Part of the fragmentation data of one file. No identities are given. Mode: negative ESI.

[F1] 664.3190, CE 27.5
```
- 61.9871,100
```

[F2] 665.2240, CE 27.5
```
- 61.9871,7
- 71.0126,2
- 117.0336,30
- 119.0492,14
- 136.0157,16
- 137.0242,2
- 145.0286,100
- 146.0319,5
- 151.0392,16
- 163.0392,10
- 307.0824,47
- 308.0856,4
- 327.1235,4
- 343.1187,13
- 353.1389,3
- 357.1348,3
- 665.2249,26
```

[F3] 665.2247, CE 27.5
```
- 59.0126,5
- 61.9870,24
- 71.0125,4
- 83.0125,3
- 96.9590,4
- 117.0335,32
- 119.0492,16
- 136.0157,14
- 145.0286,100
- 146.0320,5
- 151.0392,14
- 163.0391,11
- 307.0823,52
- 308.0857,5
- 327.1245,4
- 343.1183,13
- 357.1345,6
- 665.2224,21
```

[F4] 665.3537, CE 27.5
```
- 59.0125,10
- 61.9870,45
- 71.0127,7
- 89.0231,5
- 101.0235,7
- 117.0335,34
- 119.0491,15
- 125.0233,4
- 145.0286,100
- 146.0319,5
- 163.0392,15
- 327.2550,5
- 339.2545,9
- 341.2702,18
- 357.2645,16
- 519.3176,87
- 520.3215,12
- 665.3549,56
```

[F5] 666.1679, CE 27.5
```
- 109.0283,23
- 148.0157,34
- 151.0031,20
- 162.0185,21
- 177.0186,73
- 204.0296,64
- 230.0090,22
- 271.0251,27
- 299.0198,35
- 313.0353,21
- 322.0363,55
- 339.0380,36
- 340.0459,87
- 501.1245,27
- 530.1516,84
- 556.1299,69
- 648.1565,91
- 666.1673,100
```

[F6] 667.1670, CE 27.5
```
- 59.0125,100
- 61.9870,2
```

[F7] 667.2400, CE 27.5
```
- 61.9871,5
- 117.0335,30
- 119.0492,15
- 145.0286,100
- 146.0319,5
- 160.0523,4
- 163.0393,13
- 175.0757,3
- 269.0818,4
- 307.0822,45
- 308.0852,3
- 311.0925,3
- 314.1158,5
- 315.1229,3
- 326.1167,2
- 329.1393,10
- 345.1344,3
- 667.2391,36
```

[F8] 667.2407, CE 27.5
```
- 61.9871,6
- 71.0125,3
- 117.0335,27
- 119.0492,13
- 145.0286,100
- 146.0318,5
- 159.0441,3
- 160.0521,7
- 161.0600,3
- 163.0392,15
- 175.0756,7
- 307.0823,48
- 308.0857,4
- 314.1156,2
- 315.1241,5
- 329.1393,11
- 345.1346,6
- 667.2383,32
```

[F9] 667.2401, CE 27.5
```
- 59.0125,11
- 61.9870,11
- 71.0125,9
- 85.0282,3
- 89.0233,3
- 101.0233,6
- 113.0232,3
- 117.0335,34
- 119.0492,13
- 145.0286,100
- 146.0320,5
- 163.0394,11
- 357.2646,3
- 505.3380,3
- 637.2288,28
- 638.2322,5
- 649.2292,18
- 650.2357,3
```

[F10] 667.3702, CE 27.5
```
- 59.0125,3
- 61.9871,19
- 75.0075,2
- 119.0492,100
- 120.0525,4
- 123.0443,3
- 145.0288,2
- 153.0548,2
- 163.0393,89
- 164.0426,4
- 359.2807,2
- 667.3721,13
```

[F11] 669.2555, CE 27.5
```
- 71.0127,2
- 109.0284,3
- 117.0335,25
- 119.0492,14
- 121.0286,8
- 122.0364,5
- 145.0286,100
- 146.0321,5
- 147.0440,3
- 163.0393,15
- 165.0549,12
- 179.0707,5
- 307.0823,65
- 308.0853,5
- 346.1418,4
- 347.1495,8
- 361.1656,24
- 669.2551,34
```

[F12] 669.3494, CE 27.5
```
- 61.9870,100
- 123.0441,92
- 124.0474,3
- 145.0285,2
- 153.0548,98
- 154.0581,4
- 315.1087,3
- 353.2332,5
- 371.2437,39
- 372.2471,4
```

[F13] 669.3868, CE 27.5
```
- 59.0125,7
- 61.9871,93
- 71.0125,8
- 122.0363,7
- 123.0442,18
- 150.0677,42
- 153.0550,7
- 161.0447,6
- 163.0758,9
- 164.0835,8
- 167.0342,14
- 175.0392,7
- 179.1069,20
- 327.2182,10
- 357.2645,45
- 461.3272,8
- 507.3332,31
- 669.3877,100
```

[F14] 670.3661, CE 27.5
```
- 61.9870,100
- 123.0441,3
- 150.0676,4
- 359.2803,4
- 509.3481,4
```

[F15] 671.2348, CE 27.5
```
- 71.0126,8
- 108.0204,12
- 123.0079,8
- 123.0442,20
- 125.0234,6
- 151.0028,12
- 152.0107,19
- 153.0185,8
- 167.0342,52
- 269.0821,15
- 299.0924,13
- 311.0757,62
- 314.1158,25
- 315.1234,9
- 326.1156,15
- 329.1395,36
- 341.1396,12
- 671.2350,100
```

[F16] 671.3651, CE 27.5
```
- 61.9870,13
- 71.0126,2
- 123.0441,100
- 124.0475,4
- 125.0234,4
- 151.0393,2
- 153.0548,92
- 154.0583,4
- 209.1171,2
- 285.2079,2
- 315.1085,2
- 355.2491,9
- 373.2593,47
- 374.2626,5
- 671.3633,8
```

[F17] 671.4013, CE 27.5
```
- 61.9870,72
- 123.0442,17
- 125.0234,6
- 149.0599,6
- 150.0677,41
- 153.0548,14
- 163.0756,12
- 164.0833,6
- 167.0341,4
- 179.1071,12
- 209.1182,5
- 329.2326,6
- 359.2802,9
- 373.2590,4
- 448.3190,8
- 463.3429,10
- 509.3481,28
- 671.4039,100
```

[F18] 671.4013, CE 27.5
```
- 61.9870,72
- 123.0442,17
- 125.0234,6
- 149.0599,6
- 150.0677,41
- 153.0548,14
- 163.0756,12
- 164.0833,6
- 167.0341,4
- 179.1071,12
- 209.1182,5
- 329.2326,6
- 359.2802,9
- 373.2590,4
- 448.3190,8
- 463.3429,10
- 509.3481,28
- 671.4039,100
```

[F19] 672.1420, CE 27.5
```
- 61.9870,2
- 125.0233,4
- 151.0028,11
- 178.9982,7
- 243.0300,8
- 255.0297,20
- 271.0248,40
- 272.0293,4
- 299.0200,2
- 300.0275,99
- 301.0346,42
- 302.0388,3
- 609.1458,100
- 610.1492,18
```

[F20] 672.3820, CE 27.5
```
- 61.9870,100
- 123.0442,3
- 125.0234,3
- 153.0549,3
- 209.1178,6
- 227.1283,4
```

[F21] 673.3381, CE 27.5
```
- 121.0285,5
- 135.0441,22
- 149.0235,57
- 150.0274,2
- 162.0313,3
- 164.0470,100
- 165.0505,4
- 179.0706,66
- 180.0738,4
- 215.0708,23
- 216.0777,5
- 284.1418,21
- 299.1651,85
- 300.1685,10
```

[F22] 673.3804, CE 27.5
```
- 123.0441,88
- 124.0474,4
- 153.0549,100
- 154.0581,5
- 209.1178,18
- 227.1285,2
- 357.2648,4
- 375.2753,33
- 376.2784,4
- 673.3828,7
```

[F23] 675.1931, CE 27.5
```
- 85.0282,12
- 87.0075,5
- 93.0333,11
- 96.9589,5
- 119.0493,2
- 127.0393,3
- 163.0390,2
- 173.0446,5
- 191.0554,100
- 192.0591,3
- 211.0758,2
- 327.0869,3
- 337.0924,4
- 675.1928,31
```

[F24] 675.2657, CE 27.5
```
- 97.0282,6
- 109.0284,26
- 123.0442,17
- 125.0235,17
- 137.0235,12
- 149.0236,9
- 151.0393,10
- 161.0600,6
- 179.0343,7
- 187.0393,6
- 191.0554,12
- 203.0708,13
- 205.0502,9
- 208.0375,5
- 223.0608,16
- 245.0816,20
- 289.0718,100
- 290.0753,10
```

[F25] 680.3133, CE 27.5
```
- 61.9870,100
- 177.0185,2
```

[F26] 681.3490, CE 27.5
```
- 59.0126,3
- 61.9870,18
- 71.0126,3
- 72.9918,2
- 116.9275,6
- 117.0336,7
- 119.0492,100
- 120.0527,4
- 125.0234,2
- 145.0286,17
- 163.0392,69
- 164.0428,3
- 355.2487,2
- 373.2599,11
- 535.3121,10
- 681.3510,23
```

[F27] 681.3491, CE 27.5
```
- 59.0125,11
- 61.9870,45
- 71.0125,10
- 117.0335,41
- 119.0492,23
- 135.0442,16
- 145.0286,100
- 163.0393,19
- 179.0341,16
- 190.0266,20
- 205.0501,21
- 223.0609,10
- 355.2490,11
- 373.2599,18
- 427.1241,11
- 535.3123,99
- 536.3159,10
- 681.3505,84
```

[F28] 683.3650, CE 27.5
```
- 59.0125,3
- 61.9870,23
- 71.0125,2
- 116.9275,3
- 119.0492,100
- 120.0526,5
- 123.0442,6
- 136.0157,5
- 137.0233,2
- 145.0286,2
- 151.0393,7
- 153.0550,5
- 163.0392,76
- 164.0426,4
- 357.1347,5
- 375.2747,6
- 401.2543,3
- 683.3664,20
```

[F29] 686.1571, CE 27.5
```
- 61.9870,38
- 151.0028,3
- 227.0347,3
- 242.0218,3
- 243.0294,19
- 255.0295,11
- 257.0448,3
- 270.0171,3
- 271.0248,29
- 272.0307,4
- 285.0409,5
- 299.0197,29
- 300.0273,27
- 314.0432,33
- 315.0510,66
- 316.0533,6
- 623.1617,100
- 624.1649,15
```

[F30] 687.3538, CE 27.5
```
- 59.0124,2
- 73.0282,4
- 93.0334,5
- 109.0284,2
- 137.0235,44
- 151.0390,23
- 164.0110,2
- 167.0706,6
- 179.0343,5
- 194.0580,3
- 211.0974,8
- 281.0814,2
- 311.1287,8
- 434.2464,32
- 435.2491,5
- 449.2697,100
- 450.2729,14
```

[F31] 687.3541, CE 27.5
```
- 73.0282,5
- 93.0335,4
- 109.0286,4
- 137.0235,53
- 151.0392,26
- 167.0707,8
- 179.0342,5
- 194.0575,2
- 211.0967,9
- 271.1715,2
- 281.0821,2
- 311.1295,6
- 419.2221,2
- 434.2460,33
- 435.2485,4
- 449.2696,100
- 450.2731,14
```

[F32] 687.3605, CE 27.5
```
- 61.9871,6
- 71.0125,2
- 73.0283,17
- 81.0333,2
- 83.0490,7
- 85.0284,4
- 93.0334,52
- 99.0076,6
- 99.0440,6
- 109.0283,2
- 111.0441,20
- 129.0183,3
- 137.0236,15
- 143.0339,4
- 155.0342,10
- 173.0448,100
- 174.0488,3
```

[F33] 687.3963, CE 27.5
```
- 61.9871,42
- 85.0279,3
- 123.0442,15
- 125.0234,5
- 150.0677,33
- 153.0549,12
- 163.0757,13
- 164.0836,8
- 179.1070,16
- 315.2175,4
- 359.1499,5
- 389.2526,4
- 479.3362,5
- 506.3264,3
- 507.3304,5
- 524.3362,6
- 525.3426,15
- 687.3977,100
```

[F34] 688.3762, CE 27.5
```
- 61.9870,100
- 171.1017,2
- 209.1179,4
```

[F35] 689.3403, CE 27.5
```
- 59.0125,16
- 61.9870,55
- 71.0125,17
- 99.0076,11
- 101.0232,9
- 125.0234,12
- 137.0234,10
- 163.1121,14
- 171.1019,49
- 181.1227,15
- 201.1124,11
- 207.1021,27
- 209.1178,100
- 225.1129,41
- 227.1287,12
- 243.1237,14
- 253.0927,10
- 689.3354,73
```

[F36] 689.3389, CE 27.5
```
- 59.0126,12
- 61.9870,54
- 71.0126,41
- 83.0490,6
- 89.0232,6
- 101.0232,8
- 163.1120,8
- 171.1018,31
- 201.1126,17
- 207.1018,16
- 209.1178,100
- 210.1214,6
- 225.1127,31
- 227.1286,13
- 253.0922,10
- 357.2647,7
- 359.2800,9
- 689.3331,22
```

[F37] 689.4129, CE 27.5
```
- 59.0125,100
- 61.9871,47
- 71.0126,27
- 83.0490,14
- 85.0283,9
- 89.0232,10
- 101.0232,14
- 111.0441,10
- 113.0233,9
- 127.0391,15
- 129.0548,14
- 209.1178,10
- 357.2649,17
- 375.2753,23
- 585.4018,29
- 611.3798,49
- 612.3842,9
- 671.4017,16
```

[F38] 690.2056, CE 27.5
```
- 61.9871,13
- 78.9577,3
- 209.1170,2
- 481.1519,7
- 495.1684,14
- 496.1715,2
- 536.1710,2
- 540.1700,4
- 551.1944,32
- 552.1992,9
- 554.1924,4
- 572.1536,3
- 586.1702,3
- 595.1825,4
- 627.2100,100
- 628.2129,28
- 629.2145,3
- 630.2124,8
```

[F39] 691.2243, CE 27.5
```
- 93.0335,6
- 97.0283,6
- 109.0284,27
- 123.0441,15
- 125.0233,18
- 137.0236,11
- 149.0234,4
- 151.0392,8
- 161.0601,5
- 165.0185,5
- 179.0345,6
- 187.0396,5
- 191.0554,20
- 203.0709,15
- 205.0500,9
- 245.0813,19
- 289.0719,100
- 290.0751,8
```

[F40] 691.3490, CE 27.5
```
- 121.0285,3
- 135.0443,14
- 137.0235,3
- 148.0521,8
- 149.0236,31
- 162.0314,4
- 163.0757,15
- 164.0471,56
- 165.0503,3
- 179.0708,34
- 215.0710,25
- 216.0779,6
- 258.1625,4
- 273.1864,4
- 284.1418,28
- 299.1653,100
- 300.1685,10
- 435.2540,4
```

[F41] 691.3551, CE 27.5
```
- 59.0126,7
- 61.9871,36
- 71.0125,8
- 83.0490,5
- 89.0232,5
- 97.0647,6
- 101.0233,5
- 151.1119,15
- 163.1120,4
- 169.1226,66
- 209.1178,53
- 213.1129,10
- 227.1288,5
- 359.2806,4
- 449.2036,5
- 659.3284,100
- 660.3325,21
- 691.3534,8
```

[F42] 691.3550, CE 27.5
```
- 59.0125,16
- 61.9870,14
- 71.0126,13
- 85.0283,3
- 89.0232,12
- 101.0232,10
- 113.0233,5
- 119.0337,3
- 125.0233,3
- 179.0555,4
- 195.1384,7
- 223.1338,6
- 235.0824,3
- 275.2016,4
- 293.2122,100
- 294.2156,10
- 397.1352,21
- 415.1457,24
```

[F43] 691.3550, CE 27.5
```
- 59.0125,16
- 61.9870,13
- 71.0125,15
- 85.0282,4
- 89.0232,13
- 101.0232,12
- 113.0234,5
- 119.0339,4
- 125.0233,4
- 179.0553,3
- 195.1383,7
- 223.1337,6
- 235.0817,3
- 275.2021,4
- 293.2122,100
- 294.2153,10
- 397.1347,21
- 415.1454,23
```

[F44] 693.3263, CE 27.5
```
- 59.0125,21
- 61.9871,31
- 71.0126,22
- 89.0232,13
- 101.0231,13
- 134.0364,7
- 160.0156,19
- 175.0393,10
- 195.1396,14
- 209.1177,51
- 211.1337,54
- 227.1285,13
- 277.2169,12
- 295.2280,100
- 296.2322,8
- 397.1353,21
- 415.1465,20
- 517.2999,25
```

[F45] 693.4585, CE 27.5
```
- 59.0125,100
- 78.9577,2
- 209.1177,8
- 255.2325,3
- 277.2172,8
```

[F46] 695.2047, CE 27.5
```
- 85.0284,7
- 93.0334,2
- 127.0393,2
- 161.0238,2
- 191.0556,100
- 192.0590,4
- 353.0876,19
```

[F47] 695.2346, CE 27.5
```
- 59.0125,6
- 61.9870,22
- 71.0125,7
- 132.0207,25
- 134.0364,29
- 136.0156,41
- 145.0286,11
- 151.0392,41
- 160.0157,94
- 175.0393,100
- 177.0186,6
- 193.0499,22
- 327.1227,7
- 337.0927,99
- 338.0961,7
- 343.1183,12
- 357.1342,12
- 695.2302,33
```

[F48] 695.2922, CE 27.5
```
- 57.0332,7
- 81.0333,7
- 83.0126,7
- 95.0493,7
- 97.0281,14
- 109.0285,37
- 123.0443,28
- 125.0234,24
- 137.0233,14
- 139.0390,7
- 151.0392,13
- 161.0602,9
- 179.0343,7
- 187.0395,8
- 203.0708,24
- 205.0502,10
- 245.0812,25
- 289.0721,100
```

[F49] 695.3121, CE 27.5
```
- 59.0125,100
- 78.9578,12
- 695.3114,50
```

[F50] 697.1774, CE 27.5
```
- 59.0125,100
```

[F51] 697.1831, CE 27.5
```
- 57.0332,14
- 59.0125,7
- 71.0125,8
- 85.0282,100
- 86.0316,4
- 89.0232,4
- 129.0182,10
- 147.0292,14
- 191.0194,48
- 191.0555,62
- 192.0586,17
- 193.0601,12
- 209.0299,38
- 224.1607,4
- 353.0866,5
- 355.0619,29
- 355.1044,8
- 622.1393,4
```

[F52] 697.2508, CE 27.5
```
- 132.0208,23
- 134.0364,28
- 160.0157,96
- 160.0517,6
- 161.0195,5
- 175.0393,100
- 175.0738,5
- 176.0430,7
- 193.0499,21
- 269.0817,10
- 299.0923,6
- 311.0926,10
- 314.1163,13
- 326.1157,8
- 329.1393,22
- 337.0929,90
- 338.0966,8
- 697.2496,51
```

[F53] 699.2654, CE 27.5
```
- 109.0283,6
- 121.0285,15
- 122.0363,10
- 132.0207,14
- 134.0364,27
- 147.0444,7
- 149.0598,7
- 160.0157,67
- 165.0549,27
- 175.0393,86
- 179.0704,11
- 193.0500,23
- 337.0929,100
- 338.0970,9
- 346.1425,7
- 361.1658,52
- 519.2029,7
- 699.2658,36
```

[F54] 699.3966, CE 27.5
```
- 59.0126,20
- 61.9870,31
- 71.0126,15
- 85.0283,6
- 89.0232,8
- 101.0232,11
- 113.0234,7
- 161.0448,5
- 182.0581,6
- 197.0815,16
- 327.2540,14
- 339.2536,5
- 357.2647,100
- 358.2680,10
- 359.1347,37
- 533.2954,5
- 621.4017,9
- 699.3888,14
```

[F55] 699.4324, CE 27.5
```
- 58.0047,3
- 59.0125,100
- 61.9871,11
- 71.0126,41
- 72.9918,3
- 85.0282,6
- 87.0075,4
- 89.0232,65
- 101.0233,22
- 113.0234,19
- 119.0339,25
- 131.0341,4
- 143.0341,9
- 149.0448,3
- 161.0447,10
- 171.1015,3
- 179.0554,48
- 359.2810,4
```

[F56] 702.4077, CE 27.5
```
- 61.9870,100
```

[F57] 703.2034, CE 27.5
```
- 61.9870,29
- 109.0284,41
- 123.0440,27
- 125.0235,11
- 137.0235,35
- 139.0392,21
- 149.0235,32
- 151.0391,25
- 161.0234,12
- 191.0342,13
- 205.0500,12
- 213.0547,11
- 215.0708,42
- 257.0818,11
- 289.0717,32
- 301.0717,100
- 523.1603,22
- 703.2023,41
```

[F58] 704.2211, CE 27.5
```
- 59.0125,6
- 61.9870,100
- 558.1920,2
```

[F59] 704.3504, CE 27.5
```
- 61.9870,100
```

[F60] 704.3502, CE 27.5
```
- 61.9870,100
```

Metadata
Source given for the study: Cinnamomum camphora
Instrument: Q Exactive
Project: Reference metabolome of Cinnamomum camphora, several tissues, redundant spectra removed
